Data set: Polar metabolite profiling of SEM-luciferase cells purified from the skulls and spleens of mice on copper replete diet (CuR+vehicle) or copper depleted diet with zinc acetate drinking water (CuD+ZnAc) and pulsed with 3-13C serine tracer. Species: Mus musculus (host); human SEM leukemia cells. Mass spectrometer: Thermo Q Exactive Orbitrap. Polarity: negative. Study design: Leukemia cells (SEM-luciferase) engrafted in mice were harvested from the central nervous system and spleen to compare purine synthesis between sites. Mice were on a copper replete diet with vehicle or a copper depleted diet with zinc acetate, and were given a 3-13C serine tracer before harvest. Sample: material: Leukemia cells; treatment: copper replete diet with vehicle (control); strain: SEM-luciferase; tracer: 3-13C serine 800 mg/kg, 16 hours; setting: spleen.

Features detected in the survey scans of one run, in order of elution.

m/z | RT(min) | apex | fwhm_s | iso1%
539.158 | 1.97 | 6.7e5 | 10 | -
105.751 | 1.97 | 6.6e5 | 26 | -
410.002 | 1.97 | 6.5e5 | 25 | -
154.997 | 1.97 | 5.6e5 | 21 | -
336.013 | 1.97 | 5.3e5 | 9 | -
816.544 | 1.97 | 4.4e5 | 13 | -
295.156 | 1.97 | 4.3e5 | 25 | -
255.197 | 1.97 | 4.2e5 | 14 | -
791.550 | 1.97 | 4.2e5 | 14 | -
239.060 | 1.97 | 3.5e5 | 14 | -
353.200 | 1.97 | 3.4e5 | 8 | -
778.581 | 1.97 | 3.1e5 | 21 | -
373.993 | 1.97 | 2.9e5 | 11 | -
471.070 | 1.97 | 2.9e5 | 13 | -
339.185 | 1.97 | 2.7e5 | 11 | -
199.171 | 1.99 | 1.8e6 | 25 | -
751.554 | 1.99 | 1.1e6 | 37 | -
277.181 | 1.99 | 1.0e6 | 16 | -
427.000 | 1.99 | 8.4e5 | 25 | -
235.122 | 1.99 | 5.7e5 | 15 | -
289.980 | 1.99 | 5.2e5 | 20 | -
290.117 | 1.99 | 4.5e5 | 17 | -
91.717 | 1.99 | 3.9e5 | 26 | -
314.951 | 1.99 | 3.9e5 | 22 | -
376.974 | 1.99 | 3.6e5 | 15 | -
182.028 | 1.99 | 2.8e5 | 19 | -
393.023 | 2.01 | 1.8e6 | 22 | -
798.254 | 2.01 | 1.6e6 | 22 | 42
850.007 | 2.01 | 1.4e6 | 22 | -
350.018 | 2.01 | 9.5e5 | 22 | -
394.008 | 2.01 | 9.2e5 | 17 | -
556.328 | 2.01 | 8.5e5 | 24 | -
154.000 | 2.01 | 8.5e5 | 8 | -
271.228 | 2.01 | 8.4e5 | 26 | -
241.181 | 2.01 | 7.3e5 | 24 | -
209.155 | 2.01 | 7.2e5 | 25 | -
591.945 | 2.01 | 6.8e5 | 15 | -
270.208 | 2.01 | 5.7e5 | 18 | -
154.004 | 2.01 | 5.6e5 | 15 | -
243.197 | 2.01 | 5.1e5 | 23 | -
195.139 | 2.01 | 5.0e5 | 24 | -
352.323 | 2.01 | 4.6e5 | 17 | -
247.171 | 2.01 | 3.4e5 | 13 | -
112.988 | 2.01 | 3.0e5 | 7 | -
341.207 | 2.01 | 2.9e5 | 11 | -
356.119 | 2.01 | 2.4e5 | 13 | -
378.987 | 2.03 | 2.1e6 | 26 | -
420.034 | 2.03 | 1.6e6 | 26 | 31
260.993 | 2.03 | 1.5e6 | 26 | -
456.940 | 2.03 | 7.2e5 | 28 | -
213.150 | 2.03 | 6.8e5 | 29 | -
233.155 | 2.03 | 6.8e5 | 16 | -
305.019 | 2.03 | 5.9e5 | 23 | -
94.753 | 2.03 | 5.8e5 | 26 | -
285.208 | 2.03 | 5.6e5 | 31 | -
409.985 | 2.03 | 5.6e5 | 25 | -
94.114 | 2.03 | 5.1e5 | 23 | -
322.074 | 2.03 | 5.1e5 | 10 | -
457.978 | 2.03 | 4.8e5 | 11 | -
293.140 | 2.03 | 4.1e5 | 51 | -
297.171 | 2.03 | 4.0e5 | 29 | -
448.308 | 2.03 | 3.9e5 | 9 | -
321.209 | 2.03 | 3.5e5 | 15 | -
487.988 | 2.03 | 3.4e5 | 9 | -
207.140 | 2.03 | 3.1e5 | 22 | -
169.124 | 2.03 | 2.1e5 | 6 | -
457.054 | 2.04 | 2.3e6 | 14 | 24
275.980 | 2.04 | 2.0e6 | 28 | -
212.003 | 2.04 | 1.2e6 | 24 | -
206.163 | 2.04 | 1.0e6 | 28 | -
185.119 | 2.04 | 8.3e5 | 22 | -
366.064 | 2.04 | 8.1e5 | 9 | -
363.979 | 2.04 | 7.5e5 | 23 | -
183.139 | 2.04 | 5.3e5 | 20 | -
229.145 | 2.04 | 4.9e5 | 21 | -
201.150 | 2.04 | 4.7e5 | 18 | -
86.025 | 2.04 | 4.6e5 | 66 | -
394.271 | 2.04 | 3.5e5 | 25 | -
171.139 | 2.06 | 3.2e6 | 22 | 10
239.129 | 2.06 | 1.1e6 | 25 | -
584.359 | 2.06 | 9.2e5 | 21 | -
185.155 | 2.06 | 6.7e5 | 22 | -
227.166 | 2.06 | 6.6e5 | 25 | -
211.134 | 2.06 | 6.5e5 | 21 | -
213.186 | 2.06 | 6.3e5 | 25 | -
413.066 | 2.06 | 5.7e5 | 18 | -
389.129 | 2.06 | 4.8e5 | 14 | -
498.290 | 2.06 | 4.7e5 | 24 | -
410.998 | 2.06 | 4.3e5 | 22 | -
335.224 | 2.06 | 4.1e5 | 20 | -
229.959 | 2.06 | 4.0e5 | 22 | -
299.260 | 2.06 | 4.0e5 | 10 | -
215.129 | 2.06 | 3.9e5 | 38 | -
227.185 | 2.06 | 2.9e5 | 13 | -
646.248 | 2.08 | 1.3e6 | 14 | 45
438.992 | 2.08 | 1.0e6 | 20 | -
221.155 | 2.08 | 7.1e5 | 11 | -
269.140 | 2.08 | 6.9e5 | 25 | -
379.028 | 2.08 | 6.3e5 | 9 | -
792.546 | 2.08 | 6.2e5 | 29 | -
81.046 | 2.08 | 5.9e5 | 86 | -
341.197 | 2.08 | 4.9e5 | 69 | -
354.963 | 2.08 | 4.8e5 | 11 | -
227.129 | 2.08 | 4.6e5 | 25 | -
183.012 | 2.08 | 4.6e5 | 128 | -
892.574 | 2.08 | 4.3e5 | 8 | -
682.016 | 2.08 | 4.0e5 | 11 | -
480.311 | 2.08 | 3.5e5 | 21 | -
264.159 | 2.08 | 3.2e5 | 11 | -
315.198 | 2.08 | 2.8e5 | 11 | -
258.008 | 2.10 | 3.3e6 | 10 | -
259.985 | 2.10 | 1.7e6 | 24 | -
212.012 | 2.10 | 1.6e6 | 17 | 25
138.986 | 2.10 | 1.5e6 | 5 | -
210.041 | 2.10 | 1.1e6 | 24 | -
229.987 | 2.10 | 9.2e5 | 7 | -
173.083 | 2.10 | 6.5e5 | 14 | -
177.092 | 2.10 | 5.9e5 | 16 | -
211.098 | 2.10 | 5.3e5 | 41 | -
291.161 | 2.10 | 5.3e5 | 8 | -
219.176 | 2.10 | 5.2e5 | 20 | -
215.166 | 2.10 | 4.9e5 | 17 | -
213.982 | 2.10 | 4.5e5 | 160 | -
82.041 | 2.10 | 4.4e5 | 16 | -
256.156 | 2.10 | 4.3e5 | 15 | -
332.985 | 2.10 | 4.1e5 | 18 | -
213.078 | 2.10 | 3.9e5 | 17 | -
213.114 | 2.10 | 3.8e5 | 13 | -
325.168 | 2.10 | 3.6e5 | 22 | -
181.054 | 2.10 | 3.6e5 | 10 | -
354.103 | 2.10 | 3.5e5 | 14 | -
302.061 | 2.10 | 3.4e5 | 16 | -
200.998 | 2.10 | 3.4e5 | 7 | -
141.092 | 2.10 | 3.3e5 | 18 | -
185.987 | 2.10 | 3.3e5 | 7 | -
170.119 | 2.10 | 3.0e5 | 16 | -
172.106 | 2.10 | 2.6e5 | 10 | -
226.182 | 2.12 | 1.9e6 | 25 | -
575.997 | 2.12 | 1.2e6 | 7 | -
269.213 | 2.12 | 1.1e6 | 38 | -
322.619 | 2.12 | 7.0e5 | 11 | -
253.145 | 2.12 | 6.4e5 | 26 | -
223.134 | 2.12 | 6.3e5 | 10 | -
199.134 | 2.12 | 5.6e5 | 29 | -
240.034 | 2.12 | 5.4e5 | 21 | -
443.039 | 2.12 | 4.6e5 | 9 | -
167.039 | 2.12 | 4.6e5 | 14 | -
225.150 | 2.12 | 4.1e5 | 24 | -
212.166 | 2.12 | 3.9e5 | 17 | -
313.175 | 2.12 | 3.2e5 | 8 | -
557.331 | 2.12 | 2.5e5 | 16 | -
267.161 | 2.12 | 2.3e5 | 9 | -
295.899 | 2.14 | 1.6e6 | 7 | -
197.997 | 2.14 | 1.2e6 | 13 | -
393.982 | 2.14 | 8.4e5 | 11 | -
346.052 | 2.14 | 7.2e5 | 9 | -
241.145 | 2.14 | 6.9e5 | 24 | -
297.896 | 2.14 | 6.5e5 | 3 | -
170.986 | 2.14 | 6.3e5 | 13 | -
257.176 | 2.14 | 4.6e5 | 23 | -
255.161 | 2.14 | 3.6e5 | 21 | -
135.945 | 2.16 | 3.3e6 | 44 | -
167.005 | 2.16 | 2.3e6 | 88 | -
212.075 | 2.16 | 1.9e6 | 23 | -
221.082 | 2.16 | 1.4e6 | 40 | -
254.698 | 2.16 | 1.3e6 | 17 | 34
173.119 | 2.16 | 1.2e6 | 21 | -
163.077 | 2.16 | 9.4e5 | 16 | -
201.114 | 2.16 | 7.7e5 | 20 | -
159.103 | 2.16 | 5.9e5 | 28 | -
214.009 | 2.16 | 4.4e5 | 17 | -
257.140 | 2.16 | 4.0e5 | 15 | -
167.108 | 2.16 | 3.3e5 | 11 | -
171.103 | 2.18 | 2.4e6 | 16 | -
422.116 | 2.18 | 1.5e6 | 7 | 43
214.145 | 2.18 | 1.5e6 | 10 | -
165.041 | 2.18 | 1.2e6 | 15 | -
183.103 | 2.18 | 8.5e5 | 15 | -
187.134 | 2.18 | 6.5e5 | 14 | -
237.077 | 2.18 | 4.8e5 | 33 | -
145.087 | 2.18 | 4.7e5 | 10 | -
199.098 | 2.18 | 4.2e5 | 36 | -
71.889 | 2.18 | 3.2e5 | 15 | -
302.991 | 2.18 | 3.2e5 | 7 | -
214.182 | 2.18 | 3.0e5 | 8 | -
762.513 | 2.18 | 2.9e5 | 22 | -
421.018 | 2.18 | 2.6e5 | 9 | -
289.933 | 2.18 | 2.0e5 | 10 | -
157.087 | 2.20 | 1.0e6 | 21 | -
241.085 | 2.20 | 6.8e5 | 11 | -
258.172 | 2.20 | 3.8e5 | 20 | -
375.183 | 2.20 | 3.1e5 | 23 | -
145.052 | 2.22 | 2.9e6 | 5 | -
163.063 | 2.22 | 2.6e6 | 5 | -
121.052 | 2.22 | 2.3e6 | 5 | -
134.036 | 2.22 | 1.7e6 | 6 | -
171.068 | 2.22 | 1.7e6 | 5 | -
131.036 | 2.22 | 1.7e6 | 8 | -
109.041 | 2.22 | 1.7e6 | 13 | -
148.052 | 2.22 | 1.6e6 | 5 | -
133.052 | 2.22 | 1.5e6 | 5 | -
209.003 | 2.22 | 1.5e6 | 3 | -
157.052 | 2.22 | 1.4e6 | 5 | -
202.074 | 2.22 | 1.4e6 | 9 | -
153.023 | 2.22 | 1.1e6 | 13 | -
177.079 | 2.22 | 1.0e6 | 5 | -
136.052 | 2.22 | 9.8e5 | 5 | -
207.013 | 2.22 | 9.7e5 | 16 | -
179.057 | 2.22 | 7.8e5 | 13 | -
243.161 | 2.22 | 7.4e5 | 15 | -
123.057 | 2.22 | 5.9e5 | 6 | -
122.025 | 2.22 | 5.9e5 | 26 | -
124.052 | 2.22 | 5.7e5 | 33 | -
91.030 | 2.22 | 5.4e5 | 29 | -
187.098 | 2.22 | 5.4e5 | 35 | -
105.046 | 2.22 | 3.7e5 | 8 | -
127.077 | 2.22 | 2.8e5 | 22 | -
228.932 | 2.22 | 2.8e5 | 7 | -
130.096 | 2.22 | 2.6e5 | 14 | -
176.036 | 2.24 | 7.6e5 | 14 | -
121.041 | 2.24 | 6.8e5 | 25 | -
149.061 | 2.24 | 3.2e5 | 10 | -
126.996 | 2.26 | 3.1e6 | 12 | 11
279.993 | 2.26 | 2.6e6 | 15 | 15
515.982 | 2.26 | 7.9e5 | 14 | -
199.010 | 2.26 | 7.6e5 | 14 | -
704.000 | 2.26 | 5.7e5 | 14 | -
191.020 | 2.26 | 2.9e5 | 8 | -
336.997 | 2.26 | 2.7e5 | 10 | -
746.517 | 2.26 | 2.1e5 | 15 | -
197.013 | 2.27 | 2.2e6 | 13 | -
107.991 | 2.27 | 1.9e6 | 11 | -
125.988 | 2.27 | 6.4e5 | 10 | -
429.023 | 2.27 | 5.2e5 | 13 | -
165.067 | 2.27 | 4.9e5 | 26 | -
560.993 | 2.27 | 4.7e5 | 7 | -
197.082 | 2.27 | 3.6e5 | 21 | -
153.020 | 2.27 | 2.6e5 | 14 | -
423.967 | 2.29 | 5.5e5 | 13 | -
222.971 | 2.29 | 4.4e5 | 8 | -
185.987 | 2.29 | 3.0e5 | 17 | -
172.098 | 2.29 | 2.7e5 | 10 | -
158.986 | 2.31 | 7.6e5 | 13 | -
155.072 | 2.31 | 3.0e5 | 22 | -
849.610 | 2.31 | 2.7e5 | 14 | -
505.978 | 2.33 | 5.1e5 | 16 | -
182.038 | 2.33 | 4.6e5 | 16 | -
193.992 | 2.33 | 4.3e5 | 37 | -
237.052 | 2.33 | 3.2e5 | 13 | -
137.061 | 2.33 | 3.1e5 | 23 | -
112.986 | 2.35 | 1.3e6 | 8 | -
143.072 | 2.35 | 6.7e5 | 25 | -
792.545 | 2.35 | 4.2e5 | 18 | -
148.988 | 2.35 | 3.6e5 | 14 | -
389.987 | 2.35 | 3.3e5 | 8 | -
123.902 | 2.35 | 3.1e5 | 26 | -
167.108 | 2.35 | 2.9e5 | 9 | -
94.993 | 2.35 | 2.7e5 | 22 | -
71.890 | 2.35 | 2.6e5 | 16 | -
192.067 | 2.35 | 2.3e5 | 7 | -
151.051 | 2.35 | 2.1e5 | 9 | -
407.003 | 2.37 | 1.5e6 | 17 | 19
137.025 | 2.37 | 9.0e5 | 16 | -
185.082 | 2.37 | 6.9e5 | 29 | -
649.988 | 2.37 | 4.6e5 | 13 | -
169.087 | 2.37 | 4.3e5 | 23 | -
178.928 | 2.37 | 3.8e5 | 10 | -
284.957 | 2.37 | 3.2e5 | 15 | -
741.530 | 2.37 | 3.1e5 | 29 | -
348.979 | 2.37 | 3.1e5 | 14 | -
194.006 | 2.37 | 3.1e5 | 23 | -
346.981 | 2.37 | 2.8e5 | 14 | -
241.120 | 2.39 | 4.1e5 | 17 | -
138.990 | 2.39 | 2.7e5 | 16 | -
146.025 | 2.39 | 2.0e5 | 16 | -
101.061 | 2.41 | 1.2e6 | 21 | -
468.954 | 2.41 | 8.7e5 | 24 | -
415.009 | 2.41 | 6.2e5 | 21 | -
316.012 | 2.41 | 3.7e5 | 17 | -
179.006 | 2.41 | 3.0e5 | 10 | -
337.992 | 2.41 | 2.9e5 | 6 | -
93.035 | 2.41 | 2.8e5 | 9 | -
806.596 | 2.41 | 2.4e5 | 14 | -
227.166 | 2.41 | 2.2e5 | 10 | -
184.968 | 2.41 | 2.0e5 | 9 | -
182.987 | 2.43 | 1.5e6 | 15 | -
151.040 | 2.43 | 6.6e5 | 17 | -
149.000 | 2.43 | 5.4e5 | 20 | -
822.582 | 2.43 | 3.9e5 | 25 | -
251.097 | 2.43 | 2.4e5 | 7 | -
228.205 | 2.43 | 1.8e5 | 7 | -
190.055 | 2.45 | 1.2e6 | 22 | -
177.031 | 2.45 | 5.4e5 | 13 | -
131.072 | 2.45 | 5.0e5 | 37 | -
364.062 | 2.45 | 4.4e5 | 16 | -
218.985 | 2.45 | 2.6e5 | 12 | -
217.109 | 2.45 | 2.1e5 | 9 | -
128.009 | 2.47 | 8.5e5 | 13 | -
310.003 | 2.47 | 5.2e5 | 15 | -
222.015 | 2.47 | 2.9e5 | 17 | -
82.030 | 2.47 | 2.1e5 | 8 | -
261.937 | 2.49 | 2.5e6 | 15 | -
126.012 | 2.50 | 2.7e6 | 14 | -
178.984 | 2.50 | 1.9e6 | 43 | -
413.943 | 2.50 | 1.9e6 | 22 | 19
186.114 | 2.50 | 7.3e5 | 18 | -
179.003 | 2.50 | 6.3e5 | 32 | -
148.987 | 2.50 | 5.6e5 | 16 | -
78.011 | 2.50 | 3.1e5 | 17 | -
108.021 | 2.50 | 3.0e5 | 18 | -
139.976 | 2.50 | 2.3e5 | 7 | -
752.559 | 2.50 | 1.9e5 | 9 | -
195.004 | 2.52 | 3.2e6 | 46 | -
178.051 | 2.52 | 3.9e5 | 9 | -
115.040 | 2.52 | 3.7e5 | 12 | -
199.961 | 2.52 | 3.4e5 | 17 | -
426.955 | 2.52 | 3.3e5 | 12 | -
169.099 | 2.52 | 3.3e5 | 8 | -
142.981 | 2.52 | 2.5e5 | 9 | -
221.003 | 2.52 | 2.3e5 | 6 | -
275.014 | 2.52 | 2.1e5 | 7 | -
179.001 | 2.54 | 1.7e6 | 37 | -
91.022 | 2.54 | 1.2e6 | 14 | -
384.964 | 2.54 | 7.1e5 | 13 | -
290.991 | 2.54 | 4.9e5 | 16 | -
122.995 | 2.54 | 4.3e5 | 32 | -
101.036 | 2.54 | 3.9e5 | 51 | -
114.056 | 2.54 | 3.6e5 | 33 | -
209.003 | 2.56 | 3.0e6 | 6 | -
138.002 | 2.56 | 2.2e6 | 7 | -
107.036 | 2.56 | 2.0e6 | 8 | -
132.057 | 2.56 | 1.7e6 | 9 | -
163.063 | 2.56 | 1.6e6 | 6 | -
383.058 | 2.56 | 1.4e6 | 7 | -
399.053 | 2.56 | 1.4e6 | 6 | -
171.068 | 2.56 | 1.3e6 | 6 | -
121.052 | 2.56 | 1.2e6 | 13 | -
157.052 | 2.56 | 1.2e6 | 8 | -
175.063 | 2.56 | 1.1e6 | 6 | -
145.052 | 2.56 | 1.1e6 | 10 | -
148.052 | 2.56 | 1.1e6 | 7 | -
172.958 | 2.56 | 1.1e6 | 10 | -
130.041 | 2.56 | 9.0e5 | 9 | -
177.079 | 2.56 | 7.9e5 | 10 | -
134.036 | 2.56 | 7.6e5 | 9 | -
136.052 | 2.56 | 7.2e5 | 17 | -
122.036 | 2.56 | 6.8e5 | 20 | -
133.052 | 2.56 | 6.5e5 | 9 | -
202.074 | 2.56 | 6.5e5 | 6 | -
198.079 | 2.56 | 6.1e5 | 8 | -
187.062 | 2.56 | 5.5e5 | 21 | -
118.041 | 2.56 | 5.4e5 | 6 | -
186.079 | 2.56 | 5.3e5 | 7 | -
262.975 | 2.56 | 4.7e5 | 26 | -
360.042 | 2.56 | 3.7e5 | 16 | -
368.967 | 2.58 | 6.5e5 | 15 | -
159.068 | 2.58 | 6.5e5 | 13 | -
179.058 | 2.58 | 4.7e5 | 12 | -
178.979 | 2.58 | 3.9e5 | 26 | -
116.014 | 2.58 | 2.6e5 | 16 | -
170.991 | 2.58 | 2.4e5 | 22 | -
224.978 | 2.60 | 3.1e6 | 38 | -
180.999 | 2.60 | 6.1e5 | 13 | -
178.927 | 2.60 | 4.6e5 | 18 | -
166.985 | 2.62 | 1.9e6 | 44 | -
178.986 | 2.62 | 1.8e6 | 35 | -
322.981 | 2.62 | 1.2e6 | 13 | -
151.005 | 2.62 | 1.0e6 | 41 | -
135.002 | 2.62 | 7.9e5 | 28 | -
221.022 | 2.62 | 6.8e5 | 26 | -
173.018 | 2.62 | 6.5e5 | 10 | -
178.982 | 2.62 | 6.3e5 | 41 | -
130.017 | 2.62 | 4.9e5 | 18 | -
306.966 | 2.62 | 4.7e5 | 29 | -
192.999 | 2.62 | 4.2e5 | 30 | -
200.003 | 2.64 | 9.1e5 | 18 | -
151.998 | 2.64 | 6.8e5 | 31 | -
533.993 | 2.64 | 4.4e5 | 13 | -
154.967 | 2.64 | 4.4e5 | 10 | -
867.564 | 2.64 | 3.9e5 | 8 | -
353.217 | 2.64 | 3.2e5 | 7 | -
129.056 | 2.66 | 8.6e5 | 39 | -
462.901 | 2.66 | 6.7e5 | 13 | -
399.944 | 2.66 | 6.5e5 | 21 | -
224.987 | 2.66 | 6.0e5 | 30 | -
85.030 | 2.66 | 5.3e5 | 24 | -
133.017 | 2.66 | 4.9e5 | 33 | -
804.580 | 2.66 | 2.8e5 | 6 | -
83.014 | 2.68 | 3.1e6 | 11 | -
179.989 | 2.68 | 1.3e6 | 38 | -
392.987 | 2.68 | 1.1e6 | 20 | -
83.025 | 2.68 | 9.4e5 | 62 | -
121.983 | 2.68 | 8.1e5 | 40 | -
137.036 | 2.68 | 7.3e5 | 41 | -
149.994 | 2.68 | 6.3e5 | 32 | -
118.030 | 2.68 | 5.3e5 | 16 | -
165.989 | 2.68 | 4.2e5 | 18 | -
161.009 | 2.68 | 3.7e5 | 38 | -
456.941 | 2.70 | 4.0e5 | 8 | -
795.565 | 2.70 | 3.9e5 | 13 | -
